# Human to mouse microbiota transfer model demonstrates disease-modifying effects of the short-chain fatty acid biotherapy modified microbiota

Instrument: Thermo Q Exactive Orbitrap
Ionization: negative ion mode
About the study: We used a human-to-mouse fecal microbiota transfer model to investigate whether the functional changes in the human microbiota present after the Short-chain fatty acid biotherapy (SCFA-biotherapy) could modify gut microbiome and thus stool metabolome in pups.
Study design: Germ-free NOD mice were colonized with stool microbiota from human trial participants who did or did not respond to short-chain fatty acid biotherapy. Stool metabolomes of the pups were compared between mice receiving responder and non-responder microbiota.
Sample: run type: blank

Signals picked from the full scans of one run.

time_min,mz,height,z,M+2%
15.21,469.796,2.9e4,-,-
15.21,150.959,2.9e4,-,-
15.22,422.833,8.2e4,-,-
15.22,427.812,4.7e4,-,-
15.22,518.791,2.9e4,-,-
15.24,413.831,5.7e4,-,-
15.24,404.806,4.0e4,-,-
15.24,600.766,3.6e4,-,-
15.24,597.753,3.4e4,-,-
15.24,589.765,3.2e4,-,-
15.24,386.839,3.0e4,-,-
15.24,722.699,3.0e4,-,-
15.25,369.850,1.0e5,-,-
15.25,346.846,8.2e4,-,-
15.25,463.806,6.3e4,-,-
15.27,316.868,9.8e4,-,-
15.27,360.851,7.1e4,-,-
15.27,616.736,6.0e4,-,-
15.27,407.815,5.4e4,-,-
15.27,572.752,4.7e4,-,-
15.27,544.769,4.6e4,-,-
15.27,552.759,4.1e4,-,-
15.27,594.743,4.0e4,-,-
15.29,304.859,9.5e4,-,-
15.29,452.811,7.7e4,-,-
15.29,638.726,7.1e4,-,-
15.29,513.779,5.9e4,-,-
15.29,421.819,4.5e4,-,-
15.29,524.776,4.1e4,-,-
15.29,555.766,4.1e4,-,-
15.29,474.802,3.8e4,-,-
15.29,678.715,3.6e4,-,-
15.29,530.764,3.6e4,-,-
15.29,541.761,2.9e4,-,-
15.30,472.805,8.3e4,2,-
15.30,313.860,6.0e4,-,-
15.30,359.853,3.4e4,-,-
15.30,566.759,3.1e4,-,-
15.30,350.355,3.0e4,-,-
15.32,449.802,5.8e4,-,-
15.32,491.787,4.3e4,-,-
15.32,574.749,3.9e4,-,-
15.32,627.731,3.5e4,-,-
15.32,439.805,3.0e4,-,-
15.33,430.819,9.8e4,-,-
15.33,480.792,5.4e4,-,-
15.33,460.799,4.4e4,-,-
15.33,481.791,3.4e4,-,-
15.33,372.878,3.4e4,-,-
15.35,374.830,4.5e4,-,-
15.35,666.706,2.9e4,-,-
15.36,438.807,5.0e4,-,-
15.36,100.978,3.3e4,-,-
15.36,396.821,3.2e4,-,-
15.38,377.838,7.8e4,-,-
15.38,521.767,4.3e4,-,-
15.38,563.754,3.1e4,-,-
15.40,534.765,3.2e4,-,-
15.40,499.774,3.2e4,-,-
15.40,560.743,3.0e4,-,-
15.41,488.778,7.4e4,1,-
15.41,427.809,5.1e4,-,-
15.41,354.834,3.4e4,-,-
15.41,350.852,3.1e4,-,-
15.43,357.841,9.6e4,-,-
15.43,471.792,6.6e4,-,-
15.43,446.794,5.9e4,-,-
15.43,411.823,5.3e4,-,-
15.43,435.798,4.9e4,-,-
15.43,590.723,4.2e4,-,-
15.43,624.723,3.1e4,-,-
15.44,510.771,7.0e4,-,-
15.44,322.871,6.7e4,-,-
15.44,531.254,6.3e4,-,-
15.44,533.252,5.7e4,-,-
15.44,378.832,4.7e4,-,-
15.46,444.798,6.6e4,-,-
15.46,654.700,6.6e4,1,-
15.46,384.842,4.5e4,-,-
15.46,554.753,4.2e4,-,-
15.46,328.850,4.0e4,-,-
15.46,582.733,3.5e4,-,-
15.46,412.821,3.3e4,-,-
15.48,532.762,1.2e5,-,-
15.48,454.781,5.0e4,-,-
15.48,776.634,3.8e4,-,-
15.48,159.066,3.2e4,-,-
15.48,439.804,3.0e4,-,-
15.48,111.020,2.9e4,-,-
15.49,632.710,6.5e4,-,-
15.49,429.805,6.0e4,-,-
15.49,540.749,5.7e4,-,-
15.49,388.852,5.0e4,-,-
15.49,588.725,4.9e4,-,-
15.49,324.855,4.8e4,-,-
15.49,476.773,4.5e4,-,-
15.49,480.784,3.3e4,-,-
15.51,428.794,4.3e4,-,-
15.51,490.775,4.0e4,-,-
15.51,199.134,3.3e4,-,-
15.51,225.796,2.9e4,-,-
15.52,418.811,8.6e4,-,-
15.52,385.825,5.8e4,-,-
15.52,469.787,3.4e4,-,-
15.52,522.771,3.1e4,-,-
15.54,368.840,6.5e4,-,-
15.54,206.911,6.3e4,-,-
15.54,529.755,4.6e4,-,-
15.54,457.789,4.5e4,-,-
15.54,557.730,3.0e4,-,-
15.54,308.060,3.0e4,-,-
15.56,541.751,3.2e4,-,-
15.56,138.056,2.9e4,-,-
15.57,437.793,4.8e4,-,-
15.57,266.914,3.9e4,-,-
15.57,144.971,3.4e4,-,-
15.57,151.040,3.3e4,-,-
15.57,165.040,3.0e4,-,-
15.57,600.720,2.9e4,-,-
15.59,468.785,7.7e4,-,-
15.59,632.715,6.1e4,-,-
15.59,94.987,3.5e4,-,-
15.60,526.746,7.0e4,-,-
15.60,365.828,6.9e4,-,-
15.60,384.814,6.3e4,-,-
15.60,116.967,5.0e4,-,-
15.60,460.775,4.9e4,-,-
15.60,358.838,3.6e4,-,-
15.60,376.824,3.5e4,-,-
15.60,100.992,3.4e4,-,-
15.60,160.938,3.3e4,-,-
15.60,455.780,3.2e4,-,-
15.62,320.835,7.4e4,-,-
15.62,670.674,6.8e4,-,-
15.62,479.780,6.3e4,-,-
15.62,427.798,5.2e4,-,-
15.62,296.878,4.8e4,-,-
15.62,288.897,4.6e4,-,-
15.62,545.729,4.5e4,-,-
15.62,550.735,4.4e4,-,-
15.62,445.779,4.2e4,-,-
15.62,792.613,3.5e4,-,-
15.64,504.753,5.1e4,-,-
15.64,487.767,4.9e4,-,-
15.64,393.812,4.4e4,-,-
15.64,191.056,3.5e4,-,-
15.64,465.776,3.5e4,-,-
15.64,447.791,3.2e4,-,-
15.64,490.235,2.9e4,-,-
15.65,648.685,6.9e4,-,-
15.65,373.815,5.8e4,-,-
15.65,415.803,4.9e4,-,-
15.65,435.786,4.4e4,-,-
15.65,537.743,3.6e4,-,-
15.67,362.822,7.4e4,-,-
15.67,116.974,3.8e4,-,-
15.67,576.718,3.8e4,-,-
15.67,451.774,2.9e4,-,-
15.68,484.760,7.5e4,-,-
15.68,434.785,7.1e4,-,-
15.68,503.742,5.5e4,-,-
15.68,262.878,5.3e4,-,-
15.68,495.755,5.0e4,-,-
15.68,598.707,4.0e4,-,-
15.70,482.763,1.2e5,-,-
15.70,116.950,7.2e4,-,-
15.70,504.748,5.3e4,-,-
15.70,606.698,4.7e4,-,-
15.71,485.762,4.4e4,-,-
15.71,650.684,3.5e4,-,-
15.73,556.723,3.3e4,-,-
15.73,115.004,3.2e4,-,-
15.73,614.681,3.1e4,-,-
15.73,401.799,2.9e4,-,-
15.75,462.770,5.2e4,-,-
15.75,666.657,3.7e4,-,-
15.75,546.732,3.3e4,-,-
15.75,770.623,3.3e4,-,-
15.75,133.018,3.0e4,-,-
15.75,626.717,3.0e4,-,-
15.75,321.846,3.0e4,-,-
15.76,686.649,6.9e4,-,-
15.76,423.791,4.2e4,-,-
15.76,466.760,4.1e4,-,-
15.76,553.719,3.7e4,-,-
15.76,607.698,3.5e4,-,-
15.76,381.803,3.2e4,-,-
15.78,443.772,5.3e4,-,-
15.78,688.645,3.9e4,-,-
15.78,488.808,3.6e4,-,-
15.78,144.066,3.1e4,-,-
15.79,566.708,6.5e4,-,-
15.79,786.602,4.8e4,-,-
15.79,453.767,4.6e4,-,-
15.79,522.724,3.3e4,-,-
15.79,238.108,3.1e4,-,-
15.79,117.055,2.9e4,-,-
15.81,240.922,5.4e4,-,-
15.81,160.923,3.9e4,-,-
15.81,112.040,3.4e4,-,-
15.81,110.025,3.2e4,-,-
15.82,808.586,5.6e4,-,-
15.82,224.909,3.3e4,-,-
15.84,116.968,7.5e4,-,-
15.84,431.779,3.7e4,-,-
15.84,682.632,3.6e4,-,-
15.84,160.931,3.3e4,-,-
15.84,565.708,3.1e4,-,-
15.86,287.080,6.4e4,-,-
15.86,586.701,5.5e4,-,-
15.86,160.963,5.0e4,-,-
15.86,461.754,3.7e4,-,-
15.87,504.781,6.9e4,-,-
15.87,622.671,3.4e4,-,-
15.89,404.825,1.0e5,-,-
15.89,664.662,8.5e4,-,-
15.89,542.733,7.9e4,-,-
15.89,444.770,5.8e4,-,-
15.89,94.974,3.5e4,-,-
15.89,159.066,3.2e4,-,-
15.89,478.747,2.9e4,-,-
15.90,626.716,4.2e4,-,-
15.90,600.690,3.0e4,-,-
15.92,160.963,7.9e4,-,-
15.92,147.030,6.9e4,-,-
15.92,100.040,3.5e4,-,-
15.92,650.675,3.1e4,-,-
15.92,154.947,3.1e4,-,-
15.93,824.561,4.1e4,-,-
15.95,602.674,5.4e4,-,-
15.95,489.748,4.9e4,-,-
15.95,119.050,3.8e4,-,-
15.97,511.728,5.0e4,-,-
15.97,802.574,4.4e4,-,-
15.97,531.742,3.2e4,-,-
15.97,134.047,2.9e4,-,-
15.98,680.639,8.5e4,-,-
15.98,718.598,7.0e4,-,-
15.98,163.061,3.1e4,-,-
15.98,279.879,2.9e4,-,-
16.00,561.706,3.5e4,-,-
16.00,197.118,3.1e4,-,-
16.00,202.072,3.1e4,-,-
16.01,500.736,7.7e4,-,-
16.01,94.964,6.9e4,-,-
16.01,233.154,4.7e4,-,-
16.01,158.950,3.4e4,-,-
16.01,519.715,3.2e4,-,-
16.01,512.725,3.1e4,-,-
16.03,450.760,4.7e4,-,-
16.03,160.977,4.2e4,-,-
16.03,459.749,4.2e4,-,-
16.03,527.205,3.7e4,-,-
16.03,840.534,3.5e4,-,-
16.03,177.040,3.5e4,-,-
16.03,214.833,3.4e4,-,-
16.03,165.040,3.2e4,-,-
16.04,160.967,6.7e4,-,-
16.04,476.751,3.8e4,-,-
16.04,366.868,3.3e4,-,-
16.04,508.726,3.2e4,-,-
16.06,98.949,5.7e4,-,-
16.06,212.835,3.1e4,-,-
16.06,141.968,3.0e4,-,-
16.07,542.727,8.5e4,-,-
16.07,702.624,6.3e4,-,-
16.07,87.009,5.0e4,-,-
16.07,156.066,4.8e4,-,-
16.07,288.075,4.4e4,-,-
16.07,239.140,3.9e4,-,-
16.07,224.909,3.0e4,-,-
16.09,161.958,4.6e4,-,-
16.09,197.045,3.9e4,-,-
16.09,631.698,3.4e4,-,-
16.09,520.718,3.2e4,-,-
16.09,100.997,2.9e4,-,-
16.11,604.737,5.2e4,-,-
16.11,312.853,4.3e4,-,-
16.11,151.040,4.2e4,-,-
16.11,212.075,3.4e4,-,-
16.12,525.207,9.0e4,-,-
16.12,98.949,6.9e4,-,-
16.12,622.709,5.6e4,-,-
16.12,550.723,4.3e4,-,-
16.12,100.040,3.2e4,-,-
16.14,201.945,3.9e4,-,-
16.14,166.061,3.6e4,-,-
16.14,119.961,3.2e4,-,-
16.15,582.685,7.8e4,-,-
16.15,144.066,4.6e4,-,-
16.15,198.954,3.7e4,-,-
16.17,482.734,6.1e4,-,-
16.17,128.072,4.7e4,-,-
16.17,124.001,4.3e4,-,-
16.18,517.716,9.0e4,-,-
16.18,221.082,4.3e4,-,-
16.20,559.706,8.2e4,-,-
16.20,780.599,6.6e4,-,-
16.20,362.860,6.5e4,-,-
16.20,222.923,5.5e4,-,-
16.20,103.015,4.7e4,-,-
16.20,340.814,3.4e4,-,-
16.22,160.931,1.1e5,-,-
16.22,642.688,8.8e4,-,-
16.22,489.753,6.8e4,-,-
16.22,640.683,6.6e4,-,-
16.22,95.996,4.6e4,-,-
16.22,509.728,4.3e4,-,-
16.22,91.022,4.1e4,-,-
16.22,113.952,3.4e4,-,-
16.23,618.649,5.8e4,-,-
16.23,135.045,5.8e4,-,-
16.23,796.574,5.7e4,-,-
16.23,639.687,5.1e4,-,-
16.25,160.967,8.7e4,-,-
16.25,136.923,4.6e4,-,-
16.25,298.190,4.2e4,-,-
16.25,154.087,3.9e4,-,-
16.25,138.056,3.6e4,-,-
16.26,129.056,7.8e4,-,-
16.26,590.707,5.7e4,-,-
16.26,96.985,4.6e4,-,-
16.26,190.051,3.9e4,-,-
16.28,261.137,5.9e4,-,-
16.28,490.234,5.5e4,-,-
16.28,87.045,4.4e4,-,-
16.28,235.170,4.4e4,-,-
16.28,144.970,3.6e4,-,-
16.28,154.947,3.4e4,-,-
16.28,114.901,3.3e4,-,-
16.29,157.087,7.4e4,-,-
16.29,204.939,5.7e4,-,-
16.29,129.019,5.2e4,-,-
16.29,119.035,4.9e4,-,-
16.29,722.664,4.4e4,-,-
16.29,533.251,3.9e4,-,-
16.29,270.847,3.6e4,-,-
16.29,119.050,3.4e4,-,-
16.31,476.755,4.2e4,-,-
16.31,143.071,3.9e4,-,-
16.31,130.051,3.7e4,-,-
16.31,107.934,3.4e4,-,-
16.32,508.730,7.8e4,-,-
16.32,478.756,6.5e4,-,-
16.32,199.134,4.4e4,-,-
16.32,164.071,3.5e4,-,-
16.34,297.243,6.5e4,-,-
16.34,141.019,5.3e4,-,-
16.34,144.981,5.1e4,-,-
16.36,139.994,9.2e4,-,-
16.36,539.730,6.7e4,-,-
16.36,95.997,6.2e4,-,-
16.36,172.909,6.1e4,-,-
16.36,324.034,5.6e4,-,-
16.36,157.051,5.4e4,-,-
16.36,214.832,3.9e4,-,-
16.36,182.925,3.5e4,-,-
16.37,634.621,9.8e4,-,-
16.37,112.040,5.3e4,-,-
16.37,597.385,4.9e4,-,-
16.37,100.973,4.6e4,-,-
16.37,173.920,4.1e4,-,-
16.39,598.659,9.9e4,-,-
16.39,101.061,6.5e4,-,-
16.39,547.718,5.1e4,-,-
16.39,451.295,4.9e4,-,-
16.39,659.661,4.2e4,-,-
16.40,266.010,6.6e4,-,-
16.40,239.139,6.1e4,-,-
16.40,270.848,5.9e4,-,-
16.40,92.066,5.5e4,-,-
16.40,155.919,5.0e4,-,-
16.42,242.220,8.3e4,-,-
16.42,182.923,7.2e4,-,-
16.42,90.974,5.2e4,-,-
16.43,185.105,9.2e4,-,-
16.43,394.806,7.7e4,-,-
16.43,400.789,7.3e4,-,-
16.43,451.361,6.1e4,-,-
16.43,156.066,5.5e4,-,-
16.43,464.763,4.0e4,-,-
16.45,440.770,1.1e5,-,-
16.45,141.979,1.0e5,-,-
16.45,126.056,6.7e4,-,-
16.45,497.742,6.1e4,-,-
16.45,577.683,5.0e4,-,-
16.45,182.919,4.6e4,-,-
16.46,103.003,9.9e4,-,-
16.46,139.996,8.0e4,-,-
16.46,384.842,7.4e4,-,-
16.46,262.877,6.2e4,-,-
16.46,96.985,5.1e4,-,-
16.46,111.020,4.7e4,-,-
16.48,760.615,7.9e4,-,-
16.48,548.716,7.2e4,-,-
16.48,260.920,7.2e4,-,-
16.48,568.649,6.1e4,-,-
16.48,214.903,4.4e4,-,-
16.49,344.823,8.9e4,-,-
16.49,182.910,8.9e4,-,-
